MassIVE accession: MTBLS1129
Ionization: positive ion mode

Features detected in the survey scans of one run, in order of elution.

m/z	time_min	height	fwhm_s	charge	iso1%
344.242	7.69	1.0e4	3	1	33
360.221	7.69	1.0e4	3	-	-
742.535	7.69	9.9e3	3	-	-
335.164	7.69	9.6e3	4	1	20
666.480	7.69	9.4e3	3	1	30
725.830	7.69	9.1e3	2	-	-
724.516	7.69	8.5e3	5	-	-
780.837	7.69	8.3e3	2	-	-
577.519	7.69	8.1e3	34	-	-
830.563	7.69	7.9e3	3	-	-
783.074	7.69	7.4e3	2	-	-
793.546	7.69	7.0e3	3	-	-
175.146	7.69	6.9e3	3	-	-
189.163	7.69	6.7e3	3	-	-
803.522	7.69	6.1e3	3	-	-
406.264	7.69	6.0e3	30	-	-
822.529	7.69	5.4e3	3	1	32
147.117	7.69	5.2e3	3	-	-
303.217	7.69	5.1e3	3	1	34
721.474	7.69	5.0e3	3	-	-
749.509	7.69	4.7e3	3	-	-
163.147	7.69	4.6e3	3	-	-
259.242	7.69	4.5e3	3	-	-
709.376	7.69	4.5e3	3	-	-
461.187	7.69	4.4e3	3	-	-
689.408	7.69	3.8e3	3	-	-
625.518	7.69	3.7e3	35	1	36
941.613	7.69	3.7e3	3	1	58
874.553	7.69	3.5e3	3	-	-
575.502	7.69	3.2e3	35	-	-
165.126	7.69	3.1e3	2	-	-
455.170	7.69	3.1e3	4	-	-
701.359	7.69	3.0e3	2	-	-
794.590	7.69	1.9e4	3	1	23
876.567	7.69	1.9e4	3	1	37
854.562	7.69	1.7e4	3	1	41
828.548	7.69	1.5e4	3	1	30
707.375	7.69	1.2e4	3	-	-
393.199	7.69	1.1e4	3	1	19
639.389	7.69	1.1e4	3	1	37
741.535	7.69	9.9e3	3	-	-
403.282	7.69	9.0e3	3	-	-
728.525	7.69	8.7e3	3	1	33
792.584	7.69	7.2e3	3	-	-
341.161	7.69	7.0e3	4	-	-
764.546	7.69	7.0e3	3	1	33
740.549	7.69	5.6e3	3	-	-
149.132	7.69	5.1e3	2	-	-
381.298	7.69	5.0e3	3	-	-
193.158	7.69	5.0e3	3	-	-
179.142	7.69	4.6e3	3	-	-
207.175	7.69	4.4e3	3	-	-
606.555	7.69	3.9e3	27	-	-
289.250	7.69	3.2e3	3	-	-
473.141	7.69	3.2e3	3	-	-
750.529	7.69	3.2e3	3	-	-
334.166	7.69	3.1e3	4	-	-
105.069	7.69	3.0e3	3	-	-
775.366	7.69	2.9e3	3	-	-
321.225	7.69	2.9e3	4	-	-
866.530	7.69	2.9e3	5	-	-
546.488	7.70	5.6e3	3	1	41
470.457	7.70	3.4e3	3	-	-
362.244	7.70	5.2e3	5	-	-
659.509	7.71	3.0e3	3	1	55
441.251	7.71	1.2e4	3	1	25
379.281	7.71	9.4e3	3	1	21
425.276	7.71	4.2e3	2	1	34
675.487	7.71	3.8e3	3	1	43
236.070	7.71	3.6e3	8	-	-
247.241	7.72	1.5e4	3	1	16
283.261	7.72	5.2e3	3	-	-
429.297	7.73	2.1e4	3	1	23
407.315	7.73	2.0e4	3	1	24
363.264	7.73	8.2e3	3	2	56
355.281	7.73	3.4e3	3	-	-
185.116	7.73	8.5e3	7	-	-
235.134	7.73	3.3e3	2	-	-
689.421	7.73	3.2e3	3	-	-
350.258	7.74	1.2e4	3	2	39
649.468	7.74	7.3e3	3	1	35
205.632	7.74	6.9e3	3	2	28
359.242	7.74	4.7e3	11	-	-
564.905	7.74	3.0e3	4	2	72
336.220	7.74	3.0e3	3	-	-
399.257	7.74	7.1e3	4	-	-
239.234	7.74	7.0e3	3	-	-
331.284	7.74	5.9e3	2	-	-
515.160	7.74	3.0e3	4	1	41
133.063	7.75	3.6e3	26	-	-
421.233	7.75	3.2e3	29	-	-
734.564	7.76	3.4e3	8	-	-
381.204	7.78	4.1e3	3	-	-
731.544	7.78	3.2e3	6	-	-
428.334	7.78	4.2e3	16	-	-
909.540	7.78	3.0e3	33	-	-
166.106	7.79	3.7e3	15	-	-
210.127	7.79	3.7e3	3	-	-
552.403	7.80	7.6e3	4	1	28
256.263	7.80	3.2e3	3	-	-
584.472	7.80	4.0e3	3	1	28
574.384	7.81	3.6e3	4	1	27
375.227	7.81	1.4e4	3	-	-
331.262	7.81	1.2e4	3	1	21
744.577	7.81	8.1e3	20	-	-
437.188	7.81	7.4e3	3	-	-
481.210	7.81	5.3e3	3	-	-
198.628	7.81	3.1e3	5	-	-
481.203	7.82	5.5e3	4	1	28
98.961	7.82	1.5e4	25	-	-
283.261	7.82	1.4e4	3	-	-
425.275	7.82	9.2e3	4	1	34
368.284	7.82	6.0e3	3	2	64
363.310	7.82	4.7e3	4	1	29
415.216	7.82	4.3e3	3	-	-
458.241	7.82	4.3e3	4	-	-
218.641	7.82	3.9e3	4	2	32
321.210	7.82	3.2e3	4	-	-
554.421	7.83	8.5e3	3	2	67
385.260	7.83	7.7e3	3	2	45
362.237	7.83	7.1e3	6	-	-
227.627	7.83	6.1e3	4	2	36
386.259	7.83	4.5e3	3	2	40
577.915	7.83	4.4e3	4	1	34
540.449	7.83	4.1e3	4	1	35
764.540	7.83	3.5e3	8	-	-
104.106	7.83	3.3e3	8	-	-
541.177	7.83	3.3e3	4	1	45
228.625	7.83	3.1e3	3	-	-
766.547	7.83	6.1e3	7	-	-
822.468	7.83	5.4e3	3	1	60
765.542	7.83	5.2e3	4	-	-
536.370	7.83	4.9e3	4	-	-
545.401	7.83	3.3e3	3	-	-
713.444	7.84	6.1e3	20	1	37
578.417	7.84	1.3e4	5	1	22
236.070	7.84	4.6e3	3	-	-
743.552	7.84	4.6e3	3	-	-
501.376	7.84	4.1e3	3	1	38
702.535	7.84	3.3e3	7	-	-
628.536	7.84	3.0e3	20	-	-
512.502	7.85	1.7e4	4	1	32
289.250	7.85	8.4e3	3	1	21
345.208	7.85	6.6e3	3	1	29
701.507	7.85	5.3e3	3	-	-
600.398	7.85	5.1e3	4	1	39
496.419	7.85	3.0e3	4	1	33
351.227	7.85	1.9e4	4	1	19
366.188	7.85	8.0e3	4	-	-
438.503	7.85	3.3e3	3	-	-
325.167	7.85	3.3e3	4	-	-
345.211	7.86	7.3e3	4	1	27
419.214	7.86	4.1e3	4	-	-
251.237	7.86	3.6e3	4	-	-
766.566	7.87	7.8e3	3	-	-
794.586	7.87	5.6e3	3	-	-
457.350	7.87	4.1e3	4	1	35
371.098	7.87	8.5e3	3	1	31
355.068	7.87	6.4e3	3	1	35
560.127	7.87	5.2e3	2	-	-
539.344	7.87	2.9e3	4	-	-
559.130	7.88	1.1e4	3	1	41
229.142	7.88	5.3e3	2	-	-
769.585	7.88	4.7e3	6	-	-
284.910	7.89	3.6e3	40	-	-
744.589	7.89	7.3e3	4	-	-
91.505	7.90	1.3e4	24	-	-
165.989	7.90	9.0e3	96	-	-
167.986	7.90	3.8e3	24	-	-
99.513	7.91	1.1e4	23	-	-
100.510	7.91	5.1e3	22	-	-
140.995	7.91	1.4e4	27	-	-
700.522	7.91	3.7e3	3	-	-
111.020	7.92	5.4e3	32	-	-
69.994	7.93	3.1e3	22	-	-
247.163	7.94	4.1e3	3	-	-
143.959	7.94	9.9e3	24	-	-
100.956	7.94	5.7e3	25	-	-
145.954	7.94	4.1e3	23	-	-
384.310	7.94	3.6e3	8	-	-
428.335	7.95	8.7e3	10	-	-
217.104	7.95	7.6e3	15	-	-
472.364	7.95	7.2e3	11	1	28
280.095	7.95	4.7e3	31	-	-
471.333	7.95	4.2e3	73	-	-
460.270	7.95	3.6e3	12	-	-
91.008	7.95	3.3e3	24	-	-
125.085	7.96	1.3e4	6	-	-
516.389	7.96	5.6e3	11	-	-
220.023	7.96	3.9e3	7	-	-
118.121	7.96	1.1e4	4	-	-
184.985	7.97	1.8e4	23	-	-
166.104	7.98	4.8e3	9	-	-
351.227	7.99	6.7e3	3	-	-
363.183	8.00	1.1e4	4	1	26
307.264	8.00	9.4e3	3	1	21
745.594	8.00	3.7e3	47	-	-
125.083	8.00	1.2e4	4	-	-
772.614	8.00	5.2e3	54	-	-
332.334	8.01	1.5e4	2	-	-
312.329	8.01	8.8e3	2	-	-
310.312	8.01	6.2e3	2	-	-
382.318	8.01	3.4e3	1	-	-
769.582	8.01	6.0e3	4	-	-
196.312	8.01	5.0e3	26	-	-
371.225	8.01	4.6e3	3	1	31
387.198	8.01	2.9e3	3	-	-
118.065	8.02	1.0e4	2	-	-
744.580	8.02	8.0e3	9	-	-
520.375	8.02	7.9e3	4	1	32
731.539	8.02	6.3e3	13	-	-
733.555	8.02	6.3e3	33	1	59
802.534	8.02	5.4e3	2	-	-
851.560	8.02	5.2e3	12	-	-
728.559	8.02	3.3e3	5	-	-
513.217	8.02	2.9e3	4	-	-
772.614	8.02	5.2e3	54	1	43
760.866	8.03	1.3e4	22	-	-
744.593	8.03	7.6e3	2	-	-
217.104	8.03	6.4e3	2	-	-
360.323	8.03	3.3e3	6	-	-
230.141	8.03	3.0e3	4	-	-
229.139	8.03	7.3e3	24	-	-
747.602	8.03	6.9e3	11	-	-
498.489	8.04	6.0e3	4	1	32
422.300	8.04	5.3e3	6	1	21
247.167	8.04	3.8e3	13	-	-
763.606	8.04	3.5e3	33	-	-
186.981	8.04	7.3e3	23	-	-
774.611	8.04	3.7e3	31	1	41
125.085	8.05	1.2e4	2	-	-
747.606	8.05	6.8e3	3	-	-
706.535	8.05	3.3e3	48	1	31
118.123	8.06	9.7e3	2	-	-
560.418	8.06	4.3e3	2	-	-
746.597	8.07	1.8e4	54	-	-
217.104	8.07	5.3e3	2	-	-
400.304	8.07	4.8e3	59	-	-
641.136	8.07	3.8e3	3	1	47
402.267	8.08	6.6e3	4	-	-
466.532	8.08	4.4e3	4	1	36
220.026	8.08	4.1e3	4	-	-
564.436	8.08	2.8e3	7	-	-
437.188	8.09	5.2e3	3	-	-
540.534	8.09	1.7e4	5	1	32
868.544	8.09	9.2e3	26	-	-
865.524	8.09	5.3e3	26	-	-
883.501	8.09	3.2e3	26	1	33
449.146	8.09	3.1e3	2	-	-
893.557	8.10	7.7e3	26	1	50
236.073	8.11	6.0e3	26	-	-
797.518	8.11	4.0e3	13	-	-
166.102	8.11	4.0e3	2	-	-
248.055	8.11	3.4e3	33	-	-
280.098	8.11	2.9e3	2	-	-
339.182	8.13	1.8e4	5	1	18
450.291	8.13	1.0e4	71	1	20
586.421	8.13	3.5e3	6	1	36
745.474	8.14	4.9e3	5	-	-
638.450	8.14	4.6e3	5	1	38
793.552	8.14	4.1e3	6	-	-
846.524	8.14	3.3e3	3	-	-
553.312	8.14	3.2e3	18	-	-
730.537	8.14	2.0e4	27	-	-
742.546	8.14	1.4e4	3	1	25
792.587	8.14	1.3e4	4	-	-
824.555	8.14	1.2e4	8	-	-
741.539	8.14	1.1e4	4	-	-
790.548	8.14	8.5e3	5	-	-
822.530	8.14	7.4e3	7	1	31
820.519	8.14	7.3e3	7	1	34
437.196	8.14	7.2e3	7	1	30
816.580	8.14	6.6e3	4	1	26
381.211	8.14	4.5e3	6	-	-
711.406	8.14	4.4e3	4	1	37
247.244	8.14	4.4e3	3	1	21
747.488	8.14	4.1e3	3	-	-
283.261	8.14	3.9e3	6	-	-
682.574	8.14	3.4e3	7	1	42
475.155	8.14	3.4e3	5	1	27
218.151	8.14	3.3e3	17	-	-
248.059	8.14	3.2e3	2	-	-
858.591	8.14	3.1e3	5	-	-
697.793	8.14	2.9e3	2	-	-
880.580	8.14	2.9e3	5	1	44
840.521	8.14	2.8e3	7	-	-
725.830	8.15	2.2e4	3	1	6
728.522	8.15	2.1e4	4	1	31
848.539	8.15	1.9e4	6	1	36
361.234	8.15	1.8e4	53	-	-
783.217	8.15	1.7e4	3	1	17
740.549	8.15	1.4e4	4	-	-
764.547	8.15	1.4e4	4	1	31
666.480	8.15	1.4e4	4	1	32
184.073	8.15	1.2e4	43	-	-
742.537	8.15	1.2e4	6	-	-
749.515	8.15	1.1e4	5	-	-
721.476	8.15	8.9e3	4	-	-
748.525	8.15	8.7e3	26	-	-
705.576	8.15	8.4e3	3	-	-
750.529	8.15	8.1e3	7	1	34
723.814	8.15	7.9e3	2	-	-
722.504	8.15	7.8e3	7	-	-
744.592	8.15	6.9e3	4	-	-
327.224	8.15	6.5e3	5	1	24
713.444	8.15	6.2e3	16	1	44
872.537	8.15	5.7e3	5	1	24
745.482	8.15	5.5e3	5	-	-
457.399	8.15	5.3e3	4	1	30
337.105	8.15	4.9e3	28	-	-
882.491	8.15	4.8e3	36	-	-
599.504	8.15	4.5e3	4	1	40
739.521	8.15	4.5e3	5	-	-
874.552	8.15	4.2e3	5	-	-
804.839	8.15	3.2e3	3	-	-
858.598	8.15	3.0e3	4	-	-
413.266	8.15	2.2e4	10	1	22
770.501	8.15	1.3e4	8	1	43
301.076	8.15	1.0e4	11	1	19
791.535	8.15	5.8e3	4	-	-
866.531	8.15	4.2e3	21	-	-
818.598	8.15	3.3e3	6	-	-
378.209	8.15	3.3e3	6	-	-
774.540	8.15	3.2e3	7	-	-
463.204	8.15	3.2e3	6	-	-
441.297	8.15	3.1e3	8	-	-
814.564	8.15	2.8e3	3	-	-
582.369	8.16	1.0e4	13	1	19
217.104	8.16	5.8e3	6	-	-
599.499	8.16	4.1e3	7	1	44
896.537	8.16	4.0e3	7	1	38
846.528	8.17	3.1e3	2	-	-
220.023	8.17	4.5e3	9	-	-
597.340	8.17	3.0e3	45	-	-
681.578	8.19	7.1e3	3	-	-
158.154	8.19	3.4e3	94	-	-
472.358	8.19	3.3e3	4	-	-
140.997	8.19	6.8e3	19	-	-
651.567	8.21	8.4e3	3	1	38
421.233	8.22	3.7e3	27	1	24
677.578	8.22	3.0e3	2	1	40
473.300	8.23	1.5e4	3	1	20
383.204	8.23	1.0e4	24	-	-
220.026	8.23	5.0e3	4	-	-
719.626	8.23	1.3e4	3	1	45
451.318	8.23	7.5e3	3	-	-
365.195	8.23	3.4e3	3	-	-
512.502	8.25	8.8e3	4	-	-
354.284	8.25	7.7e3	74	-	-
731.537	8.25	4.1e3	15	-	-
774.612	8.25	2.8e3	14	-	-
747.598	8.25	6.0e3	3	-	-
248.059	8.25	3.4e3	2	-	-
341.304	8.26	4.5e3	3	-	-
750.538	8.26	3.3e3	12	-	-
744.591	8.26	5.6e3	5	-	-
400.304	8.26	4.4e3	28	-	-
194.153	8.27	1.7e4	139	-	-
494.564	8.28	1.1e4	3	1	35
229.139	8.28	7.5e3	7	-	-
747.605	8.29	5.9e3	18	-	-
311.313	8.29	5.2e3	13	-	-
399.249	8.30	6.5e3	7	-	-
568.429	8.30	7.1e3	3	1	42
445.335	8.30	4.8e3	97	-	-
336.327	8.30	4.7e3	3	-	-
230.141	8.30	3.2e3	5	-	-
560.410	8.31	3.5e3	26	-	-
229.142	8.32	8.0e3	7	-	-
428.335	8.32	7.7e3	25	1	26
220.023	8.32	4.8e3	9	-	-
280.095	8.32	4.5e3	8	-	-
640.586	8.32	3.5e3	4	1	43
568.566	8.32	3.4e3	4	1	44
190.107	8.32	3.0e3	35	-	-
472.363	8.33	7.2e3	26	-	-
516.389	8.34	5.1e3	17	-	-
230.138	8.34	3.0e3	4	-	-
893.558	8.34	2.9e3	11	-	-
177.113	8.34	2.8e3	75	-	-
236.073	8.35	5.8e3	4	-	-
460.271	8.35	3.0e3	22	-	-
384.310	8.35	3.0e3	25	-	-
357.137	8.35	8.4e3	84	-	-
229.139	8.35	8.0e3	4	-	-
766.546	8.36	3.5e3	2	-	-
312.092	8.37	4.5e3	4	1	19
341.304	8.37	1.2e4	3	1	23
236.070	8.37	5.4e3	3	-	-
229.142	8.38	8.6e3	6	-	-
766.567	8.39	3.7e3	2	-	-
633.148	8.39	3.4e3	3	1	60
280.098	8.40	4.4e3	4	-	-
248.055	8.40	4.3e3	19	-	-
790.563	8.40	3.1e3	16	-	-
220.023	8.41	5.1e3	3	1	15
705.583	8.42	4.2e3	6	-	-
766.563	8.42	3.3e3	2	-	-
406.265	8.43	6.2e3	22	-	-
299.139	8.43	4.2e3	3	-	-
